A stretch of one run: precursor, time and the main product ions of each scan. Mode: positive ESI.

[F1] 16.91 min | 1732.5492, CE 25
strong (>30%): 575.506 577.522 601.522
medium (5-30%): 95.086 551.506 576.508 578.525 602.524 603.538 627.539

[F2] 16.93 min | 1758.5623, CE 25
strong (>30%): 575.507 577.521 601.522 627.537
medium (5-30%): 81.071 95.087 313.274 603.536 605.555 653.557

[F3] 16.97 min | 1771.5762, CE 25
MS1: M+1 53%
strong (>30%): 264.270 577.522 589.522 591.538 601.522 603.537 627.540
medium (5-30%): 339.291 575.505 612.608

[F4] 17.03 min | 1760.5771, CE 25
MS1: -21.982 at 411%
strong (>30%): 577.522 579.538 603.538
medium (5-30%): 203.180 287.238 575.506 599.506 601.522 605.553 627.538

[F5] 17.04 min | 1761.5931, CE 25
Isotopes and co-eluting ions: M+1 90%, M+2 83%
strong (>30%): 577.522 603.537
medium (5-30%): 265.254
weak (<5%): 95.086

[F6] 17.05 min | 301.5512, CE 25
strong (>30%): 99.557 110.541

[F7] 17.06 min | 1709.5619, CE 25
strong (>30%): 577.521 603.537
medium (5-30%): 265.254 551.505 578.524
weak (<5%): 95.086 239.238 604.541

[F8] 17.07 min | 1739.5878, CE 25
strong (>30%): 577.522 578.525 579.527 603.537 604.540 605.543
medium (5-30%): 95.086 265.254 580.531 606.547

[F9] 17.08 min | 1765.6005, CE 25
strong (>30%): 577.521 578.525 603.537 604.540 605.544
medium (5-30%): 81.071 95.086 265.254 579.528 606.550

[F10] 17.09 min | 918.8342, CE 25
strong (>30%): 301.551
medium (5-30%): 79.860

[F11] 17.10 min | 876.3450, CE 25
strong (>30%): 95.087 97.102 269.059 577.518 603.535 758.767
medium (5-30%): 79.904

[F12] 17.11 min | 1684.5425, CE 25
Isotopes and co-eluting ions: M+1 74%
strong (>30%): 551.506 577.521
medium (5-30%): 552.509 578.525 603.537
weak (<5%): 83.087 95.086 239.238 265.254

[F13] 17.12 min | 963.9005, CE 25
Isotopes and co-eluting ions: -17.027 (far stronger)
strong (>30%): 102.129
medium (5-30%): 103.132 264.270

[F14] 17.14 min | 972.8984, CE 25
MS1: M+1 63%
strong (>30%): 88.113

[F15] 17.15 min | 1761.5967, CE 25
strong (>30%): 577.521 603.537
medium (5-30%): 95.086 575.506 578.525 579.538 601.522 604.541 605.553 629.553

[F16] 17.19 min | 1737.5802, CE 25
strong (>30%): 577.522 578.525 591.538 603.537 604.541
medium (5-30%): 95.086 265.254 565.522 605.549 617.554

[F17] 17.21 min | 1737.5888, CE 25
strong (>30%): 577.521 591.537 603.537
medium (5-30%): 95.086 265.254 565.522 578.525 592.541 604.541 617.553

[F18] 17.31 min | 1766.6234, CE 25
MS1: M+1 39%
strong (>30%): 577.521 605.553 631.569
medium (5-30%): 95.086 265.254 551.505 578.525 579.537 603.538 606.556

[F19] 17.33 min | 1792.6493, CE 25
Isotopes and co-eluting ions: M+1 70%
strong (>30%): 577.521 603.537 605.552 631.568
medium (5-30%): 81.071 83.086 95.086 109.102 265.253 606.556

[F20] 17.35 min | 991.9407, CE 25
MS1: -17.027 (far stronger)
strong (>30%): 102.129
medium (5-30%): 103.132

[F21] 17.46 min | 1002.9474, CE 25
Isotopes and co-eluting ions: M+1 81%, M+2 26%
strong (>30%): 102.129
weak (<5%): 85.102 88.113

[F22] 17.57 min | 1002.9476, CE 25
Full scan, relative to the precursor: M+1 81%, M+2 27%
strong (>30%): 88.113

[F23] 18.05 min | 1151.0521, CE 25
strong (>30%): 102.129

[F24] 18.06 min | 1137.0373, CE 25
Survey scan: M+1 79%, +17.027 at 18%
strong (>30%): 88.113

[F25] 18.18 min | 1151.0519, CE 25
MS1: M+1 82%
strong (>30%): 102.129
medium (5-30%): 88.113

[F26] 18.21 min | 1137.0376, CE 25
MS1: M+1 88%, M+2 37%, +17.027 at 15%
strong (>30%): 88.113
medium (5-30%): 102.129

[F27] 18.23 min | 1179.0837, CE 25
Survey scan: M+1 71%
strong (>30%): 102.129

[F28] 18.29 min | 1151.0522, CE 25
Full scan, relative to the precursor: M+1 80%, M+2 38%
strong (>30%): 102.129

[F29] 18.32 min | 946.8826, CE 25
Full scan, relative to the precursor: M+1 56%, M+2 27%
strong (>30%): 88.113
medium (5-30%): 601.520

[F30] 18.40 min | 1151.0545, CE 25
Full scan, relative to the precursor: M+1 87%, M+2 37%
strong (>30%): 102.129

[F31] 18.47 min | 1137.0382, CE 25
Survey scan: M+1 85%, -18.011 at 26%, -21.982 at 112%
strong (>30%): 88.113
medium (5-30%): 815.788
weak (<5%): 95.086

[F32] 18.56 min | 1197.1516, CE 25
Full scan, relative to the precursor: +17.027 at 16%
strong (>30%): 88.113

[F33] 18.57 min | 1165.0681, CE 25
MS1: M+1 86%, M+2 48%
strong (>30%): 88.113
weak (<5%): 1107.016

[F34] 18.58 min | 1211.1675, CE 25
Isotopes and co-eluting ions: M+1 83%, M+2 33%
strong (>30%): 102.129
weak (<5%): 85.102 88.113

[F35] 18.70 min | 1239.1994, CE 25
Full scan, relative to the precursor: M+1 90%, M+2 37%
strong (>30%): 102.129

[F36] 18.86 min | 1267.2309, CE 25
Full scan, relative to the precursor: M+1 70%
strong (>30%): 102.129

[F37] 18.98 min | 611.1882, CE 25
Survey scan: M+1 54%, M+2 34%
strong (>30%): 313.275 355.071 356.072 575.506
medium (5-30%): 239.096 240.097 285.012 299.062 300.064 337.274

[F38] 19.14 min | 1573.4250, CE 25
strong (>30%): 81.071 93.071 95.086 107.086 109.102 121.102 123.118 135.118 149.133
medium (5-30%): 119.086

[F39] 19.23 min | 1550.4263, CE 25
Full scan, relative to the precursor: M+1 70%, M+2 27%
strong (>30%): 81.071 95.086 107.086 109.102 121.102 123.117 135.118 149.133
medium (5-30%): 93.071 163.149

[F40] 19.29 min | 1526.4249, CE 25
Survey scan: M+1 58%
strong (>30%): 81.071 95.086 107.086 109.102 121.102 123.118 135.118 149.133
medium (5-30%): 161.133 163.149

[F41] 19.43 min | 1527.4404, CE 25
strong (>30%): 81.071 95.086 107.086 109.102 121.102 123.118 135.118 149.133
medium (5-30%): 93.071 163.149

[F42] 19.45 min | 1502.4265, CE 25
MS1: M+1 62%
strong (>30%): 81.071 95.086 107.086 109.102 121.102 123.118 135.118 149.133
medium (5-30%): 93.071 163.149

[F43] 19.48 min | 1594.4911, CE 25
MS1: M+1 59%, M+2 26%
strong (>30%): 81.071 95.086 107.086 109.102 121.102 123.118 135.118 149.133
medium (5-30%): 93.071 163.149

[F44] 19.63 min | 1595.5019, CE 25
strong (>30%): 81.071 95.086 107.086 109.102 121.102 123.118 135.117 149.133
medium (5-30%): 93.071 163.149

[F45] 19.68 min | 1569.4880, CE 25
strong (>30%): 81.071 95.086 107.086 109.102 121.102 123.118 135.117 149.133
medium (5-30%): 93.071 163.149

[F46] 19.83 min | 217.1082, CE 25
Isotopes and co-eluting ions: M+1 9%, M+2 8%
strong (>30%): 111.045 155.071 173.082 217.107
medium (5-30%): 80.949 90.978 129.055 133.101 143.071 199.097

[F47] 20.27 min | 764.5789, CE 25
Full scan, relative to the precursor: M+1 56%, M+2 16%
strong (>30%): 102.129
medium (5-30%): 301.534 623.507

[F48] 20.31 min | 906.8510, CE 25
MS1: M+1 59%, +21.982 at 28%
strong (>30%): 605.552 607.567
medium (5-30%): 95.086 355.070 359.029 577.521 579.530 604.544 606.555 633.584

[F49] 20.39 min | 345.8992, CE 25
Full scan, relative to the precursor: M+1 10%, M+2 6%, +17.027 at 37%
strong (>30%): 90.978
medium (5-30%): 277.911
weak (<5%): 158.965

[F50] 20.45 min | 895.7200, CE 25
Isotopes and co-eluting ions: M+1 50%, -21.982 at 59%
strong (>30%): 895.727
medium (5-30%): 81.071 88.113 90.977 145.100 226.952 314.890 453.058 529.917

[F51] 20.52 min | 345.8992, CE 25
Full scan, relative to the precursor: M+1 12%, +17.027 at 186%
strong (>30%): 90.978
medium (5-30%): 158.965 277.912

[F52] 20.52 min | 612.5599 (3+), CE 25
strong (>30%): 313.275 339.291 355.071 357.069 577.522
medium (5-30%): 226.952 239.095 299.063 301.060 356.072

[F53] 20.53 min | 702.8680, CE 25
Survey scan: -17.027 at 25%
strong (>30%): 226.952
medium (5-30%): 90.977 158.965 294.940 362.928
weak (<5%): 89.060 355.071 430.913

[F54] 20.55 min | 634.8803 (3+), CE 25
strong (>30%): 226.952
medium (5-30%): 90.977 158.965 294.941 337.275 362.927 430.916 599.508

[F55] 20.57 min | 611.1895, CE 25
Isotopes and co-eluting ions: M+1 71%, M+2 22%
strong (>30%): 313.274 355.072 356.071 575.506
medium (5-30%): 239.096 240.095 285.011 299.063 300.065 337.275

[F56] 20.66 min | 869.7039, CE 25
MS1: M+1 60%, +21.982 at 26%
strong (>30%): 81.071 93.071 95.087 107.087 109.102 121.102 184.074 226.954 264.270 613.481

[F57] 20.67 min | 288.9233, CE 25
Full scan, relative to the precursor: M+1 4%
strong (>30%): 90.978 220.936

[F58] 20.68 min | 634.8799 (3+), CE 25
strong (>30%): 226.952
medium (5-30%): 158.965 294.939 337.275 362.928 430.916 599.502
weak (<5%): 90.977 362.869

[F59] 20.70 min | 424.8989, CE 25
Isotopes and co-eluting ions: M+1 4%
strong (>30%): 90.977 220.935 288.923
weak (<5%): 220.911

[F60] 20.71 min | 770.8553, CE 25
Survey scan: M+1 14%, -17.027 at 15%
strong (>30%): 226.952
medium (5-30%): 90.978 158.965 294.941 362.927 430.913
weak (<5%): 362.867 430.851

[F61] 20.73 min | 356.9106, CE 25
strong (>30%): 90.978 220.936 288.923
medium (5-30%): 311.296
weak (<5%): 229.839

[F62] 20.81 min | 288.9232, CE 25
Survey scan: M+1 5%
strong (>30%): 90.978 220.935

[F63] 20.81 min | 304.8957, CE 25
strong (>30%): 90.978
medium (5-30%): 236.909
weak (<5%): 106.951

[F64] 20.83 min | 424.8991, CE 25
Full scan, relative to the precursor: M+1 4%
strong (>30%): 90.978 220.935 288.923
weak (<5%): 220.910 239.150

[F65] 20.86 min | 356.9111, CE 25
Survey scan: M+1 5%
strong (>30%): 90.978 220.936 288.923
medium (5-30%): 311.295
weak (<5%): 95.086 228.956

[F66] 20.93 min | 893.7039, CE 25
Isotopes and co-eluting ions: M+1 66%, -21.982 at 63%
strong (>30%): 95.086 184.073 276.109 317.210 319.227 355.071 411.071 578.520 611.462 637.475

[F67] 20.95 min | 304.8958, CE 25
strong (>30%): 90.978
medium (5-30%): 236.908
weak (<5%): 106.951

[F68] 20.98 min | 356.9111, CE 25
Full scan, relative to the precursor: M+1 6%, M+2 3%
strong (>30%): 90.978 220.936 288.923
medium (5-30%): 311.296

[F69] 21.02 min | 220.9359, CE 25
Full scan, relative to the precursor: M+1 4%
strong (>30%): 90.978

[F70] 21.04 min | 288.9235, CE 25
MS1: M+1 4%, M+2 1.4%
strong (>30%): 90.978 220.935

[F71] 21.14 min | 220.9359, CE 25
strong (>30%): 90.978

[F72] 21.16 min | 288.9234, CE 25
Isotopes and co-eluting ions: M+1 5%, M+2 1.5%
strong (>30%): 90.978 220.936

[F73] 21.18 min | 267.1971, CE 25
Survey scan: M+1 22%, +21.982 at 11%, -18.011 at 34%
strong (>30%): 249.187 267.196
medium (5-30%): 81.071 95.087 99.082 109.102 133.102 221.192 231.176 239.201

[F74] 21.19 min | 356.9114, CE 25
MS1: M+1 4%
strong (>30%): 90.978 220.936 288.924
medium (5-30%): 229.233 311.296
weak (<5%): 229.210 310.897

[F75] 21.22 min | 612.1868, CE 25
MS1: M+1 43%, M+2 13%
strong (>30%): 313.276 355.071 356.072 357.069
medium (5-30%): 239.096 285.010 299.061 301.060 576.509 577.520

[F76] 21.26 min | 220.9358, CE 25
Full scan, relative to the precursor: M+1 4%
strong (>30%): 90.978

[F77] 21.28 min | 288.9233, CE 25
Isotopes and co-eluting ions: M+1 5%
strong (>30%): 90.978 220.936

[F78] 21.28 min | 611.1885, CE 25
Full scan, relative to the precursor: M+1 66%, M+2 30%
strong (>30%): 355.072 356.072
medium (5-30%): 167.055 239.096 240.096 285.010 299.063 300.062 313.276 575.508

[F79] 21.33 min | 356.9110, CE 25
strong (>30%): 90.978 220.936 288.923
medium (5-30%): 311.294
weak (<5%): 82.985 95.087 180.922

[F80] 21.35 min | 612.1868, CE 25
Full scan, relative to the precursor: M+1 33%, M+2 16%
strong (>30%): 355.072 356.073 357.070
medium (5-30%): 91.058 239.096 285.011 299.063 301.060 313.275 576.510

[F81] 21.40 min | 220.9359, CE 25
strong (>30%): 90.978

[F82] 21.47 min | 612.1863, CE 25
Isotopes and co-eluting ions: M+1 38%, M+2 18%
strong (>30%): 239.096 355.072 356.074 357.070
medium (5-30%): 91.058 285.012 287.010 299.063 301.062 313.276

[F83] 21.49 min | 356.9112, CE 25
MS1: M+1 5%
strong (>30%): 90.978 220.936 288.923
medium (5-30%): 90.093 157.086 226.890 311.296 324.728
weak (<5%): 226.955

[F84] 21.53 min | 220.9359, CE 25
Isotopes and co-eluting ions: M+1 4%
strong (>30%): 90.978

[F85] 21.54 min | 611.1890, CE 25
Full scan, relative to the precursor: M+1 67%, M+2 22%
strong (>30%): 239.096 355.071 356.073
medium (5-30%): 240.097 285.009 286.012 299.064 300.065 313.274 575.506

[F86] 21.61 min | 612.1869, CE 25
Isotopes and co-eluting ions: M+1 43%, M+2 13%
strong (>30%): 239.096 355.071 356.073 357.069
medium (5-30%): 285.010 299.063 301.061 313.275 339.290 577.519

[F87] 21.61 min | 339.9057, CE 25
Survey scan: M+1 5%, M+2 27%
strong (>30%): 83.086 95.086 109.102 121.102 123.118 152.947 168.031 228.753 279.233 298.878

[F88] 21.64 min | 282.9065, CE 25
strong (>30%): 81.071 95.087 109.102 121.102 232.930 247.171 247.244 250.940 265.181 265.219

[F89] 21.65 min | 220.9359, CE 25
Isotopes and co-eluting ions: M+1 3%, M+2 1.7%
strong (>30%): 90.978

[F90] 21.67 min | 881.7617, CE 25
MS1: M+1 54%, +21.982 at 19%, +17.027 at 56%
strong (>30%): 881.759
medium (5-30%): 599.504
weak (<5%): 97.970 97.978 577.520 580.541 603.535 607.564 608.567 625.520

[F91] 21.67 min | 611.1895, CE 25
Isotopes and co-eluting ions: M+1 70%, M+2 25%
strong (>30%): 239.096 355.071 356.072
medium (5-30%): 167.057 240.097 285.009 286.011 299.063 300.063 575.508

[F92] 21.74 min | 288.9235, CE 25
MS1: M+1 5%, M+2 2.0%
strong (>30%): 90.978 220.936

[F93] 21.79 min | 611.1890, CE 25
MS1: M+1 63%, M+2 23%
strong (>30%): 355.071 356.072
medium (5-30%): 91.058 239.096 240.096 285.011 286.012 299.063 300.062 575.506

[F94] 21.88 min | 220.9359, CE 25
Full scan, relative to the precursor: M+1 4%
strong (>30%): 90.978

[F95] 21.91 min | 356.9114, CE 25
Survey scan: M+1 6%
strong (>30%): 90.978 220.936 288.923
medium (5-30%): 226.891 244.903 311.296
weak (<5%): 95.087 159.910 283.997 324.885

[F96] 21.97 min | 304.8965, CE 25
strong (>30%): 90.978
medium (5-30%): 106.952 166.917 181.917 214.903 236.908

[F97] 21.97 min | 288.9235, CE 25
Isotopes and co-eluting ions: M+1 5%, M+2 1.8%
strong (>30%): 90.978 220.936

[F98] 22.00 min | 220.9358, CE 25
strong (>30%): 90.978

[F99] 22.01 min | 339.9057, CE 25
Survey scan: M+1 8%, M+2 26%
strong (>30%): 81.071 95.087 121.102 123.118 149.133 152.949 170.959 171.058 203.976 279.231

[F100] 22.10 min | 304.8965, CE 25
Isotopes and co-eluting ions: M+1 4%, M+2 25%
strong (>30%): 90.978
medium (5-30%): 106.951 236.909

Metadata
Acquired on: Thermo Q Exactive Plus Orbitrap
Sample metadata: method: positive mode, reversed phase C18; run type: pooled QC; chromatography: Reversed phase; ACQUITY UPLC CSH C18 (100 x 2.1mm,1.7um); material: Liver
Study: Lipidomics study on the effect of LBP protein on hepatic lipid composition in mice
